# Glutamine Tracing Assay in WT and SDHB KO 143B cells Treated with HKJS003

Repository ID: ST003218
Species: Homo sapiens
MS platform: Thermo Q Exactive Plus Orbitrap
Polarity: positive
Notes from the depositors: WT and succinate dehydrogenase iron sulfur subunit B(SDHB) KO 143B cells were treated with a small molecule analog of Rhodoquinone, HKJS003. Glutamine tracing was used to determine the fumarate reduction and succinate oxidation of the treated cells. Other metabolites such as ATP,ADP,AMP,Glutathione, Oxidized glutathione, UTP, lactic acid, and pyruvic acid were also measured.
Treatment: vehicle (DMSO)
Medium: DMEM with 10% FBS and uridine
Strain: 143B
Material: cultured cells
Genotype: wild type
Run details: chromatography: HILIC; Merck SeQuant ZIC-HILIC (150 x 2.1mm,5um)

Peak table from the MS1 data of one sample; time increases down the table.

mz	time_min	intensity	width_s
176.144	0.12	2.4e4	7
171.102	0.15	2.8e4	13
122.060	0.15	2.5e4	10
138.055	0.20	3.0e4	16
183.102	0.20	2.5e4	10
120.056	0.22	2.1e4	10
94.046	0.24	3.1e4	15
208.133	0.24	2.8e4	13
182.154	0.27	3.5e4	26
256.176	0.27	3.4e4	13
178.086	0.27	2.5e4	12
520.333	0.27	2.3e4	12
96.056	0.27	2.2e4	17
171.993	0.27	2.1e4	15
228.196	0.29	2.8e4	26
663.454	0.29	2.5e4	19
226.180	0.29	2.2e4	10
180.067	0.32	3.0e4	32
130.168	0.34	4.2e4	35
198.113	0.34	3.3e4	23
502.374	0.34	3.1e4	42
97.065	0.34	2.9e4	44
171.186	0.34	2.6e4	20
167.154	0.36	2.0e5	6
128.954	0.36	1.6e5	25
120.102	0.36	4.4e4	47
296.046	0.36	3.1e4	28
148.087	0.36	3.1e4	41
179.118	0.36	2.6e4	28
140.071	0.39	2.8e4	6
129.086	0.39	2.5e4	9
173.137	0.39	2.4e4	22
314.269	0.41	3.1e4	25
398.265	0.41	2.4e4	10
133.086	0.44	3.4e4	20
200.128	0.44	3.1e4	26
406.263	0.44	3.0e4	20
214.984	0.44	2.6e4	9
216.160	0.46	3.2e4	9
180.113	0.49	3.7e4	39
153.066	0.49	3.4e4	29
151.035	0.49	2.8e4	10
162.091	0.49	2.5e4	22
183.124	0.49	2.5e4	23
165.139	0.49	2.4e4	10
119.086	0.51	6.4e4	38
118.091	0.53	4.5e4	45
174.113	0.53	3.9e4	49
417.377	0.53	3.1e4	31
125.038	0.53	2.9e4	26
121.040	0.53	2.4e4	12
182.093	0.56	3.2e4	33
94.046	0.58	5.2e4	10
144.066	0.58	2.7e4	23
225.185	0.58	2.5e4	16
105.070	0.58	2.2e4	12
130.154	0.61	1.3e5	23
232.191	0.61	3.7e4	52
199.144	0.61	3.2e4	16
395.356	0.61	2.8e4	20
709.515	0.61	2.6e4	28
194.154	0.63	2.5e4	15
132.081	0.63	2.4e4	23
106.087	0.66	3.7e4	31
590.427	0.66	3.1e4	26
210.113	0.66	3.1e4	7
533.444	0.66	3.1e4	17
358.234	0.66	3.1e4	20
158.081	0.66	2.5e4	15
258.207	0.68	3.8e4	15
118.083	0.68	2.9e4	13
107.086	0.68	2.8e4	9
173.137	0.68	2.4e4	16
216.160	0.70	4.1e4	25
222.149	0.70	3.1e4	33
190.032	0.70	3.1e4	35
304.300	0.70	2.8e4	10
228.123	0.70	2.3e4	17
187.108	0.70	2.3e4	17
680.481	0.73	2.3e4	12
211.133	0.75	3.1e4	32
268.032	0.75	2.9e4	15
144.077	0.75	2.3e4	12
201.124	0.75	2.2e4	15
118.091	0.78	4.6e4	33
171.157	0.78	3.4e4	16
272.186	0.78	2.4e4	17
515.413	0.80	3.8e4	57
304.176	0.80	2.9e4	22
170.081	0.80	2.5e4	10
523.601	0.83	3.1e4	39
385.178	0.83	2.4e4	31
164.093	0.83	2.4e4	10
138.055	0.85	3.6e4	26
127.050	0.85	3.6e4	48
395.356	0.85	3.2e4	19
363.311	0.85	3.2e4	28
326.378	0.85	2.9e4	20
195.113	0.85	2.9e4	13
537.377	0.85	2.5e4	17
130.154	0.87	1.6e5	23
225.185	0.87	3.1e4	17
339.265	0.87	2.7e4	19
111.067	0.87	2.7e4	32
106.066	0.87	2.6e4	7
172.112	0.87	2.4e4	9
158.147	0.87	2.3e4	13
678.479	0.90	2.9e4	42
155.093	0.90	2.6e4	68
130.179	0.92	3.3e4	10
141.091	0.92	2.9e4	23
180.113	0.92	2.7e4	9
149.060	0.92	2.4e4	31
74.100	0.95	5.9e4	10
314.269	0.95	3.0e4	28
130.207	0.95	2.8e4	23
206.118	0.95	2.3e4	16
182.129	0.97	3.7e4	33
158.137	0.97	3.2e4	57
571.462	0.97	3.1e4	48
272.222	0.97	3.0e4	42
223.119	0.97	2.8e4	13
201.160	0.97	2.4e4	9
182.190	0.97	2.2e4	20
132.166	0.99	9.8e4	67
222.149	0.99	3.1e4	7
590.427	0.99	2.7e4	19
153.077	0.99	2.7e4	42
214.984	0.99	2.5e4	9
130.173	1.02	4.0e4	25
137.059	1.02	3.9e4	97
126.078	1.02	3.6e4	20
133.086	1.02	3.0e4	23
130.112	1.02	3.0e4	31
680.481	1.02	2.9e4	10
385.178	1.02	2.8e4	16
200.128	1.02	2.6e4	31
130.163	1.04	1.4e5	44
130.168	1.04	4.9e4	49
155.082	1.04	3.6e4	63
134.071	1.04	3.0e4	47
523.601	1.04	2.9e4	33
183.124	1.04	2.5e4	15
94.046	1.07	4.2e4	26
106.087	1.07	4.0e4	39
205.086	1.07	3.9e4	108
213.123	1.07	3.3e4	108
113.083	1.07	3.0e4	19
133.100	1.07	3.0e4	51
380.223	1.07	2.4e4	13
196.145	1.07	2.3e4	12
130.154	1.09	1.9e5	28
130.168	1.09	5.4e4	35
232.170	1.09	3.7e4	90
183.102	1.09	3.6e4	10
261.121	1.09	3.4e4	16
202.108	1.09	3.4e4	29
181.134	1.09	3.1e4	57
172.112	1.09	3.0e4	25
208.133	1.09	2.7e4	16
149.071	1.09	2.4e4	16
130.155	1.12	1.7e5	57
119.086	1.12	5.9e4	36
190.032	1.12	4.0e4	68
201.124	1.12	3.1e4	33
213.185	1.12	2.4e4	20
167.154	1.14	1.4e5	6
208.181	1.14	4.6e4	12
222.112	1.14	3.9e4	15
214.180	1.14	3.0e4	29
644.495	1.14	2.7e4	13
108.057	1.14	2.5e4	20
118.091	1.16	4.6e4	26
228.196	1.16	3.4e4	9
476.307	1.16	3.3e4	9
110.097	1.16	3.3e4	90
87.045	1.16	2.9e4	19
107.071	1.16	2.8e4	80
406.263	1.16	2.7e4	51
181.109	1.19	3.5e4	23
197.154	1.19	3.2e4	45
165.139	1.19	3.1e4	19
473.305	1.19	3.0e4	9
183.138	1.19	2.7e4	48
98.985	1.19	2.7e4	7
85.040	1.21	3.1e4	54
515.414	1.21	2.9e4	22
285.181	1.21	2.8e4	15
405.200	1.21	2.2e4	16
192.102	1.24	2.8e4	39
195.113	1.24	2.7e4	10
172.206	1.24	2.4e4	7
130.144	1.26	4.6e4	49
130.174	1.26	3.9e4	17
179.118	1.31	3.6e4	20
268.032	1.31	3.0e4	10
163.991	1.31	2.8e4	17
182.154	1.31	2.3e4	16
151.035	1.31	2.2e4	7
255.232	1.33	2.8e4	22
304.300	1.33	2.4e4	10
429.279	1.33	2.2e4	10
130.155	1.36	1.3e5	59
79.022	1.36	2.9e4	32
122.060	1.36	2.6e4	6
121.040	1.36	2.3e4	15
130.169	1.38	4.5e4	33
186.004	1.38	4.1e4	100
211.133	1.38	2.8e4	42
118.091	1.41	4.6e4	30
251.201	1.41	3.9e4	93
155.107	1.41	3.5e4	54
180.067	1.41	3.4e4	67
138.055	1.43	3.7e4	38
208.133	1.43	3.3e4	12
140.070	1.43	3.0e4	42
141.091	1.43	2.6e4	22
127.062	1.43	2.6e4	22
129.085	1.43	2.3e4	12
537.377	1.43	2.1e4	12
167.154	1.45	1.6e5	6
130.123	1.45	1.3e5	7
206.154	1.45	1.3e5	65
198.149	1.45	1.1e5	13
120.102	1.45	7.0e4	16
148.097	1.45	4.5e4	96
216.160	1.45	3.5e4	42
148.087	1.45	3.4e4	52
153.077	1.45	3.0e4	12
169.123	1.45	2.9e4	15
135.081	1.48	3.5e4	89
228.196	1.48	3.3e4	29
144.066	1.48	3.1e4	23
107.086	1.48	3.0e4	55
417.377	1.48	2.6e4	32
214.984	1.50	3.2e4	29
171.157	1.50	3.1e4	55
205.137	1.50	3.1e4	17
108.057	1.50	3.0e4	25
188.129	1.50	2.7e4	12
214.253	1.50	2.3e4	15
199.170	1.53	2.7e4	7
161.096	1.55	3.8e4	39
74.100	1.55	3.0e4	26
385.178	1.55	3.0e4	28
473.305	1.55	2.7e4	9
125.096	1.55	2.7e4	19
158.147	1.55	2.3e4	20
94.046	1.58	4.5e4	39
246.152	1.58	3.5e4	67
182.093	1.58	3.3e4	60
169.109	1.58	3.0e4	25
198.185	1.58	2.9e4	58
180.138	1.60	3.3e4	70
97.065	1.60	3.2e4	60
398.174	1.60	2.9e4	32
103.006	1.60	2.8e4	10
182.129	1.60	2.8e4	17
194.129	1.60	2.7e4	7
183.138	1.60	2.5e4	17
256.176	1.60	2.4e4	25
222.112	1.62	3.7e4	25
124.112	1.65	3.2e4	25
158.137	1.65	3.0e4	39
97.992	1.65	2.3e4	10
238.200	1.67	4.0e4	28
184.133	1.67	3.6e4	61
222.149	1.67	3.3e4	45
198.017	1.67	3.1e4	26
194.998	1.67	2.6e4	20
183.102	1.67	2.3e4	15
156.175	1.67	2.2e4	13
314.269	1.70	3.5e4	16
184.181	1.70	3.2e4	36
122.060	1.70	3.2e4	17
244.191	1.70	2.8e4	23
147.055	1.70	2.8e4	13
217.162	1.72	3.1e4	81
261.121	1.72	2.9e4	23
225.185	1.72	2.9e4	17
176.144	1.72	2.8e4	13
152.017	1.72	2.6e4	15
126.078	1.72	2.5e4	16
168.102	1.75	3.8e4	44
304.300	1.75	2.9e4	12
108.057	1.75	2.7e4	17
170.081	1.75	2.6e4	16
128.954	1.77	2.5e5	84
144.928	1.77	1.1e5	99
119.086	1.77	5.1e4	15
125.038	1.77	3.6e4	57
199.217	1.77	3.4e4	10
556.442	1.77	3.2e4	49
612.183	1.77	3.1e4	29
180.130	1.77	3.1e4	30
158.081	1.77	2.9e4	10
107.071	1.77	2.7e4	13
194.154	1.77	2.4e4	20
237.196	1.79	2.3e5	59
232.191	1.79	5.8e4	29
107.967	1.79	3.9e4	90
395.356	1.79	3.3e4	42
198.124	1.79	3.2e4	9
127.050	1.79	3.0e4	16
180.113	1.79	2.9e4	22
206.118	1.79	2.5e4	16
211.181	1.79	2.4e4	7
155.093	1.82	3.4e4	23
133.086	1.82	2.7e4	20
154.087	1.84	1.4e5	6
101.116	1.84	4.3e4	93
155.082	1.84	3.8e4	9
132.081	1.84	3.7e4	33
133.105	1.84	3.5e4	103
167.093	1.84	3.5e4	102
210.113	1.84	3.1e4	65
101.060	1.84	3.0e4	7
202.108	1.84	2.9e4	15
120.091	1.84	2.8e4	26
178.115	1.84	2.7e4	10
186.222	1.84	2.7e4	13
119.086	1.87	5.1e4	7
182.191	1.87	5.0e4	28
838.560	1.89	1.3e5	12
792.576	1.89	1.3e5	6
385.274	1.89	1.1e5	9
313.274	1.89	1.1e5	9
311.258	1.89	1.0e5	10
812.544	1.89	8.0e4	6
840.573	1.89	6.1e4	10
571.462	1.89	3.8e4	12
358.234	1.89	3.6e4	23
790.563	1.91	2.2e5	9
788.546	1.91	2.0e5	9
520.356	1.91	1.6e5	6
577.520	1.91	9.4e4	9
489.358	1.91	8.5e4	6
906.604	1.91	8.1e4	6
836.544	1.91	6.4e4	6
887.563	1.91	4.4e4	6
762.530	1.94	2.0e5	9
904.591	1.94	2.0e5	7
603.535	1.94	1.7e5	9
627.536	1.94	1.7e5	9
880.591	1.94	1.5e5	9
364.342	1.94	1.3e5	12
902.576	1.94	1.2e5	9
625.519	1.94	1.1e5	9
408.369	1.94	8.5e4	17
575.504	1.94	7.2e4	6
488.326	1.94	6.5e4	6
452.395	1.94	6.5e4	9
750.543	1.96	2.0e5	10
84.508	1.96	2.0e5	16
748.526	1.96	1.8e5	10
84.284	1.96	1.5e5	13
740.524	1.96	1.4e5	10
734.498	1.96	5.3e4	6
460.295	1.96	5.3e4	6
190.050	1.99	3.3e5	10
766.537	1.99	3.2e5	10
680.481	1.99	2.7e5	12
724.528	1.99	2.5e5	12
830.570	1.99	1.9e5	12
531.408	1.99	1.8e5	12
84.620	1.99	1.7e5	6
716.523	1.99	1.6e5	12
87.511	1.99	1.6e5	6
752.559	1.99	1.4e5	12
792.554	1.99	1.3e5	9
538.521	1.99	1.2e5	7
722.510	1.99	8.8e4	9
468.390	1.99	8.2e4	22
167.034	1.99	8.0e4	9
768.553	2.01	2.5e5	13
818.606	2.01	1.8e5	7
399.251	2.01	1.7e5	13
81.506	2.01	1.6e5	6
856.585	2.01	1.3e5	10
854.570	2.01	1.3e5	13
297.084	2.01	1.2e5	7
838.629	2.01	1.2e5	12
778.538	2.01	1.1e5	9
822.636	2.01	1.1e5	14
794.568	2.01	1.1e5	9
742.537	2.01	1.1e5	14
431.385	2.01	9.7e4	9
858.598	2.01	8.6e4	9
89.842	2.01	8.4e4	10
512.416	2.01	7.2e4	14
113.133	2.01	7.1e4	9
244.191	2.01	7.1e4	13
556.443	2.01	6.4e4	12
121.029	2.01	6.4e4	6
198.185	2.01	4.0e4	7
766.574	2.04	2.7e5	13
754.538	2.04	2.4e5	13
742.575	2.04	2.4e5	13
804.554	2.04	2.0e5	12
738.575	2.04	1.6e5	16
